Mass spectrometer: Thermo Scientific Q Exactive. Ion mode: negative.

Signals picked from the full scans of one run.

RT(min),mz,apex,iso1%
10.57,119.017,1.1e6,-
10.57,176.984,2.1e5,-
10.57,116.119,6.7e5,-
10.57,114.936,3.6e5,-
10.58,116.111,1.6e6,-
10.58,76.970,2.4e5,-
10.58,111.009,4.8e5,8
10.59,116.033,1.2e6,-
10.59,189.041,5.8e5,9
10.59,125.900,5.1e5,-
10.59,95.980,2.3e5,-
10.59,119.947,2.2e5,-
10.61,198.075,1.6e6,-
10.61,116.025,4.1e5,11
10.61,129.019,4.6e5,-
10.62,145.014,5.9e5,-
10.62,212.060,4.2e5,-
10.63,119.017,1.1e6,-
10.63,181.010,4.1e5,-
10.64,156.064,5.1e5,-
10.65,118.076,6.3e5,11
10.65,134.895,6.2e5,-
10.65,126.905,6.1e5,-
10.65,200.054,2.4e5,-
10.66,376.066,2.6e5,-
10.68,172.958,2.6e5,-
10.68,100.986,2.6e5,-
10.69,116.120,5.6e5,-
10.69,292.034,3.9e5,-
10.71,136.892,2.1e5,-
10.71,126.905,6.5e5,-
10.72,119.017,1.0e6,-
10.73,116.024,7.0e5,-
10.73,116.114,2.2e5,-
10.73,201.077,3.3e5,-
10.75,87.009,5.8e5,-
10.76,116.031,1.5e6,6
10.77,116.033,1.1e6,-
10.79,132.038,8.7e5,-
10.79,179.038,8.6e5,-
10.79,273.053,4.2e5,-
10.79,116.031,1.4e6,10
10.80,113.025,3.7e5,-
10.80,253.067,2.0e5,-
10.81,87.045,1.3e6,6
10.81,437.154,2.9e5,-
10.82,252.074,3.9e5,-
10.83,116.112,1.4e6,-
10.84,116.111,8.5e5,-
10.84,202.072,2.9e5,-
10.84,173.009,1.0e6,-
10.84,116.024,3.9e5,-
10.85,106.041,6.6e5,-
10.87,116.032,1.0e6,-
10.87,90.019,4.6e5,-
10.87,89.043,4.2e5,-
10.88,115.040,1.1e6,-
10.88,189.077,3.4e5,-
10.89,116.033,6.5e5,-
10.89,126.905,5.4e5,-
10.89,116.120,3.1e5,-
10.90,116.113,8.1e5,-
10.90,116.023,2.9e5,-
10.91,116.972,3.1e5,-
10.94,116.121,2.2e5,-
10.94,73.029,9.2e5,5
10.94,118.023,4.3e5,-
10.94,253.087,2.7e5,-
10.95,106.041,6.2e5,-
10.95,100.031,4.0e5,-
10.95,126.905,5.0e5,-
10.95,117.069,2.1e5,-
10.95,247.945,2.0e5,-
10.96,119.017,8.5e5,-
10.96,173.046,5.4e5,10
10.97,184.979,2.6e5,-
10.99,116.973,3.8e5,-
10.99,245.223,2.9e5,-
11.00,125.900,4.4e5,-
11.00,75.000,3.2e5,-
11.02,184.995,8.0e5,-
11.03,101.061,4.5e5,-
11.04,75.009,8.2e5,-
11.04,101.024,5.0e5,-
11.04,103.040,2.3e5,-
11.05,194.963,2.5e5,-
11.06,221.159,2.8e5,-
11.06,92.063,2.2e5,-
11.07,185.158,8.9e5,-
11.07,212.093,4.4e5,13
11.08,244.972,3.9e5,-
11.08,119.017,8.4e5,3
11.08,101.024,6.0e5,-
11.08,248.196,2.8e5,-
11.09,125.900,4.4e5,-
11.09,381.135,3.6e5,-
11.09,245.223,3.6e5,-
11.10,116.973,3.2e5,-
11.11,75.009,8.5e5,-
11.12,91.031,6.6e5,-
11.13,126.905,4.5e5,-
11.14,369.153,2.6e5,-
11.15,75.009,8.6e5,-
11.15,366.150,5.3e5,-
11.15,92.062,2.8e5,-
11.15,116.973,2.6e5,-
11.15,185.156,1.2e6,-
11.15,245.218,6.0e5,-
11.15,184.999,4.1e5,-
11.15,248.195,2.7e5,-
11.16,185.174,3.8e5,-
11.16,221.157,3.4e5,-
11.17,125.900,4.9e5,-
11.17,244.952,2.2e5,-
11.18,196.054,1.7e6,-
11.18,106.041,1.1e6,-
11.18,87.009,6.4e5,-
11.18,184.978,3.8e5,-
11.18,185.172,4.4e5,-
11.18,194.964,2.7e5,-
11.18,245.243,2.1e5,-
11.19,101.061,4.7e5,-
11.19,119.017,8.0e5,-
11.19,116.973,2.9e5,-
11.20,184.996,1.4e6,-
11.20,185.174,3.8e5,-
11.20,388.125,2.0e5,-
11.20,244.975,7.0e5,-
11.20,99.007,6.5e5,-
11.20,128.072,4.6e5,-
11.20,184.980,4.5e5,-
11.20,197.055,3.6e5,-
11.20,244.949,2.4e5,-
11.21,105.989,9.4e5,-
11.21,91.031,7.9e5,-
11.21,148.044,5.2e5,-
11.21,112.986,5.1e5,-
11.21,126.905,4.5e5,-
11.22,191.020,4.4e5,-
11.22,459.136,2.7e5,-
11.22,76.039,2.3e5,-
11.22,89.043,1.6e6,-
11.22,117.038,9.6e5,-
11.22,207.081,3.1e5,-
11.22,116.035,2.2e5,-
11.23,437.154,1.1e6,11
11.23,202.072,3.3e5,-
11.23,116.112,2.7e5,-
11.23,195.138,2.7e5,-
11.23,389.121,7.7e5,-
11.23,273.053,4.8e5,-
11.23,221.158,3.9e5,-
11.24,245.217,5.2e5,-
11.24,73.020,4.7e5,-
11.24,187.061,2.7e5,-
11.25,184.997,1.4e6,-
11.25,129.056,5.6e5,-
11.25,92.006,3.6e5,-
11.25,118.000,2.1e5,-
11.26,75.009,8.4e5,-
11.26,125.900,4.7e5,-
11.26,185.173,5.1e5,-
11.26,245.245,2.5e5,-
11.27,91.031,8.7e5,-
11.27,249.069,2.4e5,-
11.27,144.067,2.2e5,-
11.27,185.156,1.5e6,-
11.27,245.218,7.2e5,-
11.27,92.063,3.4e5,-
11.27,116.112,2.4e5,-
11.27,74.044,2.1e5,-
11.28,247.082,3.0e5,-
11.28,167.997,2.4e5,-
11.28,156.030,2.3e5,-
11.28,118.082,2.1e5,-
11.29,129.056,6.1e5,-
11.30,119.017,8.6e5,-
11.30,431.181,7.5e5,-
11.30,316.171,2.5e5,-
11.30,75.009,9.0e5,-
11.30,231.082,5.7e5,-
11.30,106.041,3.3e5,-
11.30,102.046,2.6e5,-
11.30,244.950,2.6e5,-
11.30,194.964,2.4e5,-
11.31,247.102,1.3e6,-
11.31,244.976,7.7e5,-
11.31,73.020,5.0e5,-
11.31,220.949,4.0e5,-
11.31,365.139,3.3e5,-
11.31,233.103,3.1e5,-
11.31,246.101,1.7e6,-
11.31,115.040,8.3e5,-
11.31,392.150,2.9e5,24
11.31,326.097,2.0e5,-
11.32,91.031,9.4e5,-
11.32,156.027,6.1e5,-
11.32,165.040,8.8e5,-
11.32,75.000,6.8e5,-
11.32,207.058,3.4e5,-
11.32,242.052,2.7e5,-
11.32,343.075,2.1e5,-
11.33,221.159,3.6e5,-
11.33,145.030,3.2e5,-
11.33,248.198,3.0e5,-
11.33,103.022,2.4e5,-
11.33,195.138,2.2e5,-
11.33,116.112,2.0e5,-
11.33,143.024,1.2e6,-
11.34,116.972,3.1e5,-
11.34,187.080,1.7e6,-
11.34,117.075,7.4e5,-
11.34,239.077,6.8e5,-
11.34,393.142,4.7e5,-
11.34,126.905,4.4e5,-
11.34,211.073,4.0e5,-
11.34,205.051,3.6e5,-
11.34,221.155,3.3e5,-
11.34,92.062,2.9e5,-
11.35,166.062,1.0e6,-
11.35,75.009,9.1e5,-
11.35,189.077,2.8e5,-
11.35,243.091,2.7e5,-
11.35,184.995,1.5e6,-
11.35,106.041,4.3e5,-
11.35,92.006,3.6e5,-
11.35,74.003,2.2e5,-
11.36,119.017,7.5e5,-
11.36,129.056,6.3e5,-
11.36,220.948,4.6e5,-
11.36,117.929,2.5e5,-
11.36,100.031,1.1e6,-
11.36,453.163,4.0e5,-
11.36,87.027,3.5e5,-
11.37,193.035,1.4e6,-
11.37,245.220,7.6e5,-
11.37,185.172,5.2e5,-
11.37,182.066,2.6e5,-
11.37,245.244,2.6e5,-
11.37,118.082,2.3e5,-
11.37,135.048,2.1e5,-
11.37,74.044,2.1e5,-
11.38,185.157,1.5e6,-
11.38,73.020,5.0e5,-
11.38,381.150,3.7e5,-
11.38,221.158,3.7e5,-
11.38,92.063,3.6e5,-
11.38,244.972,6.9e5,-
11.39,184.995,1.5e6,-
11.39,378.141,1.2e6,-
11.39,131.091,7.0e5,-
11.39,373.126,3.1e5,-
11.39,174.038,2.5e5,-
11.40,267.079,1.2e6,-
11.40,91.031,9.4e5,-
11.40,122.045,6.8e5,-
11.40,250.076,5.9e5,-
11.40,377.147,5.3e5,-
11.40,183.061,2.2e5,-
11.41,184.997,1.4e6,-
11.41,565.229,1.4e6,-
11.41,131.044,6.0e5,-
11.41,564.230,5.3e5,-
11.41,104.035,4.8e5,-
11.41,92.007,3.4e5,-
11.42,179.056,1.3e6,-
11.42,183.070,9.5e5,-
11.42,184.980,5.0e5,-
11.42,148.052,6.3e5,-
11.42,125.900,5.2e5,-
11.42,244.951,2.4e5,-
11.43,117.038,1.1e6,-
11.43,289.050,2.3e5,-
11.43,77.015,2.2e5,-
11.43,101.024,6.1e5,-
11.43,116.980,2.1e5,-
11.44,185.157,1.4e6,-
11.44,92.063,3.5e5,-
11.44,303.103,2.3e5,-
11.44,118.082,2.1e5,-
11.45,222.047,1.7e6,-
11.45,136.892,7.8e5,-
11.45,115.040,7.3e5,-
11.45,215.033,5.5e5,-
11.45,231.098,2.6e5,-
11.45,225.054,2.3e5,-
11.45,91.031,8.7e5,-
11.46,99.009,5.3e5,-
11.46,185.172,4.5e5,-
11.46,245.244,2.2e5,-
11.47,184.995,1.4e6,-
11.47,244.974,6.7e5,-
11.47,185.159,5.3e5,-
11.47,184.981,4.8e5,-
11.47,232.083,3.4e5,-
11.47,103.040,3.3e5,-
11.47,245.224,2.6e5,-
11.47,303.145,2.4e5,-
11.47,256.083,2.3e5,-
11.47,74.003,2.1e5,-
11.48,212.093,6.4e5,-
11.48,92.006,3.3e5,-
11.48,247.946,2.8e5,-
11.48,140.963,2.1e5,-
11.48,87.009,5.7e5,-
11.50,106.041,3.4e5,-
11.50,87.009,6.4e5,-
11.50,101.024,6.2e5,-
11.51,117.075,6.1e5,-
11.51,129.019,5.7e5,-
11.51,116.973,3.1e5,-
11.52,119.017,7.6e5,4
11.52,125.900,5.5e5,-
11.52,141.070,2.1e5,-
11.53,275.114,5.6e5,15
11.53,158.939,3.0e5,-
11.53,288.109,3.4e5,15
11.54,184.997,1.0e6,-
11.54,244.977,5.0e5,-
11.54,106.041,4.0e5,-
11.54,220.950,2.7e5,-
11.54,92.007,2.5e5,-
11.54,247.949,2.4e5,-
11.55,185.155,9.0e5,-
11.55,244.973,4.3e5,-
11.57,143.108,3.7e5,-
11.57,245.217,3.1e5,-
11.57,221.155,2.2e5,-
11.58,304.061,1.1e6,10
11.58,184.995,8.9e5,-
11.58,285.002,5.5e5,-
11.59,106.041,4.4e5,-
11.61,103.040,2.3e5,-
11.62,114.056,3.1e5,-
11.62,116.973,2.8e5,-
11.63,140.964,2.2e5,-
11.64,148.044,2.8e5,-
11.66,174.041,2.1e5,-
11.67,156.030,2.6e5,-
11.69,233.103,2.6e5,11
11.70,103.040,2.4e5,-
11.70,205.072,5.7e5,10
11.72,103.040,2.5e5,-
11.73,138.020,9.4e5,-
11.74,94.030,7.5e5,-
11.75,182.010,1.5e6,8
11.76,126.905,4.7e5,-
11.77,106.041,3.2e5,-
11.79,103.040,2.4e5,-
11.80,141.070,2.2e5,-
11.82,261.098,2.2e5,13
11.84,391.572,3.0e5,28
11.84,232.083,2.9e5,-
11.85,784.151,6.1e5,35
11.85,140.964,2.2e5,-
11.85,189.041,4.6e5,-
11.90,288.109,2.8e5,-
11.97,114.936,7.6e5,-
11.98,106.041,2.6e5,-
11.99,296.942,7.6e5,-
11.99,86.000,1.6e6,-
12.07,152.002,3.6e5,-
12.07,205.072,7.5e5,-
12.10,140.964,2.2e5,-
12.10,172.958,2.4e5,-
12.11,664.118,5.2e5,25
12.12,181.010,4.2e5,-
12.14,191.056,2.7e5,9
12.19,140.963,2.2e5,-
12.19,132.965,2.3e5,-
12.23,141.070,2.2e5,-
12.23,133.063,2.4e5,-
12.24,177.041,3.7e5,9
12.24,347.103,3.4e5,-
12.24,119.017,9.5e5,-
12.24,235.954,4.3e5,-
12.25,132.965,2.5e5,-
12.25,140.964,2.2e5,-
12.27,114.936,1.5e6,-
12.28,320.093,1.7e6,-
12.29,141.071,2.1e5,-
12.31,132.965,2.4e5,-
12.31,140.964,2.1e5,-
12.33,133.063,2.5e5,-
12.33,141.070,2.2e5,-
12.36,112.937,8.6e5,-
12.37,262.093,2.5e5,15
12.38,132.966,2.6e5,-
12.38,140.964,2.2e5,-
12.40,133.064,2.5e5,-
12.40,141.071,2.0e5,-
12.47,116.935,9.0e5,3
12.47,127.897,6.4e5,-
12.49,132.965,2.8e5,-
12.49,140.963,2.1e5,-
12.50,106.041,3.1e5,-
12.50,133.062,2.9e5,-
12.50,100.986,2.4e5,-
12.50,141.069,2.1e5,-
12.52,119.017,9.2e5,-
